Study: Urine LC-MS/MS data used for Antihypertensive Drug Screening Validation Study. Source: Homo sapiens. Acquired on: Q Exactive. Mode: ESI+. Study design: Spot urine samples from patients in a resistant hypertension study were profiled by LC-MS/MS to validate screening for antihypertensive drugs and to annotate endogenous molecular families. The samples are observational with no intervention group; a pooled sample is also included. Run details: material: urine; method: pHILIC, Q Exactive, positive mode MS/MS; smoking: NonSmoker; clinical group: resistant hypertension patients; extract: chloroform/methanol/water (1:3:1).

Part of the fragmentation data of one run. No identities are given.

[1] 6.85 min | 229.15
- top: 70.0650
- high: 84.0810; 142.0866
- mid: 78.9738

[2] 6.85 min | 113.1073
- top: 70.0650; 96.0809
- high: 113.1068
- mid: 53.0389; 58.0655; 72.0804; 81.0571; 95.0600
- low: 56.0497

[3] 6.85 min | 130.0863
- top: 112.0757
- high: 84.0810; 130.0867
- mid: 58.0656

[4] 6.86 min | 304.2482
- top: 69.0699; 111.1163
- mid: 53.0026; 55.0548; 199.1711

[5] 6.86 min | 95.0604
- top: 53.9977; 54.0343
- mid: 95.0599

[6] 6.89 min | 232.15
- top: 85.0285
- high: 232.1526
- mid: 152.0712; 173.0815

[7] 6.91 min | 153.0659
- top: 153.0650
- high: 92.0498
- mid: 53.0389; 80.0491; 96.0443; 108.0442; 110.0598; 126.0554
- low: 65.0387; 67.0419; 95.0126; 122.0229; 136.0393

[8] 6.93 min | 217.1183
- top: 84.0444; 112.0757
- high: 70.0650; 130.0501; 162.0549
- mid: 56.0499; 111.0917; 121.9655; 129.1029; 153.0655; 157.0978; 158.0811; 171.1134; 175.1074; 199.1071; 210.8997; 212.8975; 217.1206

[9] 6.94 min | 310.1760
- top: 84.0445; 130.0502
- high: 91.0544
- mid: 83.0600; 129.0654; 136.0755; 147.0767; 247.1077; 248.0908; 265.1160

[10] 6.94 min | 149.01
- top: 125.9977
- high: 62.9294
- mid: 121.9654; 134.0478

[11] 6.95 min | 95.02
- top: 53.9978; 54.0343

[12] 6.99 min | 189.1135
- top: 107.0605; 189.1129
- high: 66.0341; 148.0870

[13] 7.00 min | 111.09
- top: 111.0920
- high: 70.0652
- mid: 69.0699; 83.0600
- low: 64.0302

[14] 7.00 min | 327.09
- top: 189.8798; 280.8106
- high: 64.9275; 98.9840; 191.8783; 269.1154; 300.0779; 303.8268
- mid: 62.9294; 212.8980; 214.8949; 240.1120; 252.1121; 254.0904; 268.1087; 303.8614; 327.0894

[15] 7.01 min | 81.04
- top: 54.0343
- high: 53.9978

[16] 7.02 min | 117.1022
- top: 72.0446; 74.0965; 100.0755
- mid: 117.1027
- low: 100.1125

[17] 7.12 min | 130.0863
- top: 84.0809; 112.0756; 130.0865
- mid: 58.0655; 67.0544; 73.0282; 84.0444; 95.0495

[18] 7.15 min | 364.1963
- top: 93.0700; 107.0856; 135.1169; 153.1278
- high: 91.0542; 95.0855; 141.0178
- mid: 53.0389; 55.0546; 67.0544; 69.0699; 79.0544; 81.0696; 85.0285; 95.0126; 105.0701; 109.1011; 171.1371

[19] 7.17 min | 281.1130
- top: 84.0445; 107.0489; 170.0443
- high: 53.0390; 68.0497; 79.0539
- mid: 51.0232; 81.0336; 95.0496; 96.0443; 114.0552; 124.0396; 130.0504; 142.0497; 147.0919; 152.0711; 236.0912
- low: 77.0385

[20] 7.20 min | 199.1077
- top: 121.0761; 163.0872; 199.1074
- high: 109.0765; 133.0757; 135.0917; 181.0966
- mid: 61.0285; 66.0341; 80.0492; 108.0678; 111.0555; 112.0759; 125.0707; 137.0717; 145.0756
- low: 56.0497; 151.0871

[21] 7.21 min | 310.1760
- top: 84.0445; 130.0501
- high: 85.0286; 91.0544
- mid: 83.0600; 129.0654; 136.0754; 147.0767; 181.0431; 247.1071; 248.0904; 265.1198
- low: 56.0499; 101.0714

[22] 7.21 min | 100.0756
- top: 100.0754
- mid: 55.0548; 56.0499; 68.0497; 82.0653; 83.0729
- low: 55.0419; 57.0336; 58.0292; 65.0386; 67.0419; 67.0544; 72.0444; 80.0497

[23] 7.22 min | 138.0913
- top: 138.0909
- high: 96.0443; 110.0598
- mid: 123.0677
- low: 67.0419; 68.0496; 80.0491; 82.0652; 93.0572; 94.0652; 108.0442

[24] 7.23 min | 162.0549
- top: 134.0596; 162.0551
- high: 106.0651
- mid: 53.0390; 68.0130; 79.0539; 107.0489; 133.0526
- low: 117.0570

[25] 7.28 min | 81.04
- top: 54.0343
- high: 53.9978
- mid: 53.0389

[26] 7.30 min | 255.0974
- top: 84.0443; 130.0499
- high: 81.0336; 109.0286
- mid: 53.0389; 56.0497; 84.0808; 126.0549; 150.0915; 213.1250; 214.0101

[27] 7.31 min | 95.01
- top: 53.9978; 95.0126
- high: 54.0343
- low: 53.0023; 68.0496

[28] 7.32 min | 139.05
- top: 121.0394
- high: 93.0445
- mid: 66.0341
- low: 139.0495

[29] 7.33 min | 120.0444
- top: 65.0388; 92.0497; 120.0440

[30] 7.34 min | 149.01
- top: 125.9976
- high: 62.9294
- mid: 121.9667

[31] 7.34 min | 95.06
- top: 53.9978; 54.0343
- high: 95.0600
- mid: 53.0026
- low: 83.0126

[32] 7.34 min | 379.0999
- top: 203.0690
- high: 379.0988
- mid: 199.0231
- low: 181.0110

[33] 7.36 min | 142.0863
- top: 68.0498; 96.0810; 142.0866
- mid: 56.0498; 100.0756
- low: 55.0543; 72.0805; 81.0336; 86.0597; 114.0553

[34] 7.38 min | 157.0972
- top: 116.0710
- high: 70.0650; 98.0601; 113.1068
- mid: 55.0183; 55.0544; 111.0919; 157.0981
- low: 56.0498; 57.0337; 71.0492; 96.0807

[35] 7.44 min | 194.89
- top: 120.0441
- high: 92.0497
- mid: 65.0388

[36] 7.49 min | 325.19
- top: 187.8832; 189.8800; 278.8129
- high: 62.9295; 301.8318; 325.1887
- mid: 64.9275; 171.8690; 212.8980
- low: 79.0540; 160.0755; 210.9002

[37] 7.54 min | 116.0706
- top: 72.0811; 98.0600; 116.0710
- high: 55.0183; 55.0544; 70.0650; 73.0840
- mid: 57.0336; 71.0491
- low: 56.0577

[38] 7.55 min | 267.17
- top: 98.9838
- high: 85.0285
- mid: 86.0316; 208.0697
- low: 189.8812

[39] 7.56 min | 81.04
- top: 54.0343
- high: 53.9978

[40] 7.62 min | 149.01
- top: 125.9976
- high: 62.9294
- mid: 59.0494; 121.9655

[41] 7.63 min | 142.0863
- top: 68.0497; 96.0810; 142.0865
- mid: 56.0498

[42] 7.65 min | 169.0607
- top: 123.0548
- mid: 54.0342; 95.0601; 96.0684; 97.0757; 125.0706; 169.0602
- low: 81.0447

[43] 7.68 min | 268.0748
- top: 181.0434
- mid: 88.0395; 133.0396; 138.0247; 148.0631; 166.0204; 268.0764
- low: 123.0679

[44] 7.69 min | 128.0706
- top: 72.0444; 82.0653; 128.0713
- high: 86.0604; 100.0394; 100.0755
- mid: 53.9984; 55.0543; 57.0451; 75.0986; 86.0968

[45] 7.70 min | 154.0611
- top: 68.0131; 95.0242; 112.0501; 154.0613
- high: 136.0501
- mid: 69.0446; 136.0754
- low: 110.0707; 126.0541

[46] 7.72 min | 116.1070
- top: 72.0805
- mid: 55.0544; 56.0577; 70.0651; 73.0840; 98.0601; 98.0961; 116.1067
- low: 55.0183

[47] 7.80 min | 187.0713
- top: 96.0685; 141.0656; 169.0602; 187.0723
- high: 95.0602; 97.0758; 123.0548; 125.0706
- mid: 68.0498; 81.0448; 84.0444; 86.0597; 142.0867
- low: 62.9293

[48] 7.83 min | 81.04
- top: 54.0343
- high: 53.9978

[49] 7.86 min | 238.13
- top: 64.9275; 191.8783; 214.8947
- high: 117.0547
- mid: 173.8674; 187.8833
- low: 57.0337; 197.0678

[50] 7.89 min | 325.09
- top: 187.8831; 189.8822; 278.8127
- high: 62.9294; 301.8316
- mid: 64.9275; 149.0577; 212.8980
- low: 171.8709; 210.8995; 260.8037

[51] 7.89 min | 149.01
- top: 62.9294; 125.9977
- mid: 73.0649
- low: 121.9667

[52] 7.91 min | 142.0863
- top: 68.0498; 96.0810; 142.0866
- high: 100.0756
- mid: 56.0499; 114.0553

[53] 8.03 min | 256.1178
- top: 85.0286
- high: 256.1193
- mid: 84.0809; 95.0126; 197.0452
- low: 60.0810

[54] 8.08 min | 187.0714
- top: 86.0598; 141.0657; 169.0603; 187.0724
- high: 95.0602; 96.0685; 97.0758; 123.0549; 125.0707
- mid: 62.9295; 68.0497; 81.0447; 84.0448; 87.0441; 146.0805
- low: 54.0342

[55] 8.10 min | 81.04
- top: 54.0342
- high: 53.9977

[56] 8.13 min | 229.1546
- top: 70.0650; 229.1532
- high: 142.0865
- mid: 58.0656; 60.0810; 96.0812
- low: 114.0553; 212.0373

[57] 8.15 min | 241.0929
- top: 128.0453
- high: 110.0347
- mid: 55.0291; 57.0336; 58.0652; 67.0181; 84.0804; 125.1077; 127.0616
- low: 70.0649; 97.0285

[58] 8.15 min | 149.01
- top: 125.9975
- high: 62.9293
- mid: 121.9654; 149.0140

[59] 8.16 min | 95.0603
- top: 53.9978; 54.0343; 95.0601
- mid: 68.0496

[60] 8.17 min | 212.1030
- top: 109.0763; 212.1035
- high: 95.0601; 96.0684
- mid: 68.0497; 121.9668; 124.0868; 128.0820; 151.0623; 153.0666; 162.0551; 164.0712; 167.0558; 168.1131; 169.0598; 170.0926; 171.0766; 199.1070

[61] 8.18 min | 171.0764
- top: 96.0685; 125.0707; 171.0754
- high: 95.0602; 97.0758
- mid: 81.0448; 125.1078
- low: 68.0498

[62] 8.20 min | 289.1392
- top: 125.0704
- high: 108.0442
- mid: 80.0497; 82.0653; 257.1133
- low: 53.0389; 73.0283; 96.0443

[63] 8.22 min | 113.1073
- top: 70.0650; 96.0810
- high: 113.1069
- mid: 53.0389; 58.0656; 72.0804; 95.0600

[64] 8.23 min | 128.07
- top: 57.0448
- high: 82.0652; 86.0599

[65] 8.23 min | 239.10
- top: 191.8783; 239.0986
- high: 64.9275
- mid: 151.0836; 192.8807; 193.1325; 198.0776; 214.8949; 215.8994
- low: 63.9113; 82.0646; 105.0335; 163.0755; 194.0855; 195.9349; 197.0897

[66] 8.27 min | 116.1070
- top: 98.0961; 99.1046; 116.1067
- mid: 72.0806; 84.0811
- low: 70.0652

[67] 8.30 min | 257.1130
- top: 108.0444; 125.0706; 257.1134
- high: 80.0492; 240.0877
- mid: 53.0390; 82.0653; 85.0287; 96.0443; 109.0527; 149.0233; 212.0958
- low: 54.0338; 55.0178; 69.0334; 81.0571; 86.0319; 111.0553

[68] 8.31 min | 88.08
- top: 70.0650
- mid: 71.0491
- low: 53.0389

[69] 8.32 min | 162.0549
- top: 134.0596; 162.0552
- mid: 68.0133; 79.0544; 106.0650; 107.0487; 117.0569; 133.0522
- low: 53.0389

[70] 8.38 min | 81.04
- top: 54.0343
- high: 53.9978

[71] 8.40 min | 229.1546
- top: 70.0651; 229.1532
- high: 142.0867
- mid: 58.0656; 96.0811
- low: 60.0811; 114.0554

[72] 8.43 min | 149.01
- top: 125.9976
- high: 62.9293
- mid: 121.9667; 149.0126

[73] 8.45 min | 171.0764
- top: 96.0685; 125.0707; 171.0774
- high: 95.0602; 97.0758
- mid: 68.0497; 81.0449
- low: 125.1076

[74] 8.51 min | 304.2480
- top: 69.0700; 111.1164
- mid: 55.0544; 199.1691
- low: 53.0026
